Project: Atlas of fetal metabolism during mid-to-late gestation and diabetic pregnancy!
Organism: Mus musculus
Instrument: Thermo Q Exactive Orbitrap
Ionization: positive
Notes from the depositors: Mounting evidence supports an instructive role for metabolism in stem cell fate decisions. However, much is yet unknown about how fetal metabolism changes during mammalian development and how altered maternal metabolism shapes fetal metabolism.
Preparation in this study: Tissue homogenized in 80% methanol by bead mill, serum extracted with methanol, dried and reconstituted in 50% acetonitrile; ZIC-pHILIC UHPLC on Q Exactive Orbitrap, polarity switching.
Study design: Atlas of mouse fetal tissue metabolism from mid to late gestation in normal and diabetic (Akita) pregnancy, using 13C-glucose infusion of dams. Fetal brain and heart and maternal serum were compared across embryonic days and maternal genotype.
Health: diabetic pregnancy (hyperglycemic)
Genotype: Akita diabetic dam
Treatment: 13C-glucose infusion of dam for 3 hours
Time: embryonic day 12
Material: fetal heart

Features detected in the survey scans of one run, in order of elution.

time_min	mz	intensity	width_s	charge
11.02	236.8991	4.2e3	35	-
11.08	134.1008	2.4e5	21	-
11.08	155.0793	9.3e4	25	1
11.08	344.1852	3.8e4	21	-
11.08	177.0613	3.1e4	25	-
11.08	163.1079	2.6e4	25	-
11.08	158.9223	1.6e4	67	-
11.08	196.0935	1.4e4	21	-
11.08	195.0594	1.4e4	21	-
11.08	253.0973	1.2e4	18	-
11.08	399.1449	1.1e4	90	-
11.08	136.1075	1.1e4	18	-
11.08	275.0379	9.7e3	21	-
11.08	243.1580	9.5e3	21	-
11.08	177.0869	9.1e3	32	-
11.08	171.0532	8.9e3	31	-
11.08	252.0633	8.8e3	21	-
11.08	296.9617	4.7e3	28	-
11.08	164.1365	4.2e3	46	-
11.14	483.9924	3.9e4	28	-
11.14	133.1146	2.0e4	25	-
11.14	133.1380	1.5e4	25	-
11.14	354.0362	1.4e4	70	-
11.14	505.9606	9.2e3	25	-
11.14	300.8917	7.0e3	53	-
11.14	217.0539	6.0e3	18	-
11.14	316.9614	5.8e3	46	-
11.20	142.9483	1.2e5	67	-
11.20	306.0933	4.2e4	14	-
11.20	164.9303	4.2e4	63	-
11.20	217.9504	3.8e4	70	-
11.20	464.0817	3.7e4	14	1
11.20	328.0753	1.8e4	14	-
11.20	212.0563	1.2e4	42	-
11.20	196.1182	9.0e3	257	-
11.20	398.2135	7.0e3	21	-
11.20	176.9239	5.7e3	57	-
11.20	370.0008	5.6e3	63	-
11.20	319.8985	5.1e3	28	-
11.26	220.9255	3.0e4	67	-
11.26	239.9326	1.8e4	63	-
11.26	262.9072	1.1e4	63	-
11.26	219.9835	1.0e4	73	-
11.26	258.1568	9.1e3	100	-
11.26	212.0107	8.7e3	28	-
11.26	177.9578	8.0e3	63	-
11.26	505.9752	7.4e3	32	-
11.26	184.9203	6.4e3	50	-
11.26	341.0035	6.3e3	42	-
11.26	339.2647	5.8e3	43	-
11.26	183.9750	5.6e3	39	-
11.26	156.1385	4.4e3	14	-
11.32	424.1022	4.0e4	18	-
11.32	372.2164	2.1e4	21	-
11.32	201.9730	2.1e4	67	-
11.32	222.9210	1.2e4	57	-
11.32	212.0336	8.4e3	67	-
11.32	143.0487	7.6e3	70	-
11.32	280.9842	6.5e3	63	-
11.32	428.2757	5.6e3	49	-
11.32	281.1285	5.0e3	14	-
11.32	303.9210	4.5e3	25	-
11.38	128.9539	5.3e4	70	-
11.38	183.1107	3.9e4	21	-
11.38	205.0927	1.6e4	21	-
11.38	274.0572	1.6e4	64	-
11.38	446.0845	1.3e4	14	-
11.38	180.9043	1.1e4	63	-
11.38	162.1258	8.9e3	21	-
11.38	281.0874	7.3e3	14	-
11.38	714.6440	6.9e3	46	-
11.38	205.1186	6.0e3	43	-
11.38	187.1080	5.4e3	18	-
11.38	215.1579	4.9e3	21	-
11.43	137.0712	1.8e5	29	1
11.43	203.0070	4.9e4	73	1
11.43	162.9293	2.8e4	70	-
11.43	202.9220	2.2e4	60	-
11.43	223.9547	1.9e4	63	-
11.43	290.0348	1.3e4	63	-
11.43	242.9071	8.2e3	53	-
11.43	161.1054	7.8e3	18	-
11.43	186.9122	7.6e3	57	-
11.43	238.8989	7.4e3	53	-
11.43	166.9752	6.9e3	56	-
11.43	198.9058	6.5e3	53	-
11.43	116.0024	6.0e3	83	-
11.43	106.9721	4.8e3	43	-
11.43	296.0516	4.3e3	32	-
11.49	168.9463	1.6e4	64	-
11.49	239.9645	9.0e3	53	-
11.49	273.9602	7.4e3	60	-
11.49	195.9746	6.5e3	57	-
11.49	218.8958	6.4e3	46	-
11.49	240.9983	5.7e3	46	-
11.49	123.0075	5.3e3	28	-
11.49	240.1710	4.5e3	28	-
11.56	186.9444	2.1e4	60	-
11.56	242.9996	1.9e4	63	-
11.56	209.0693	1.6e4	66	-
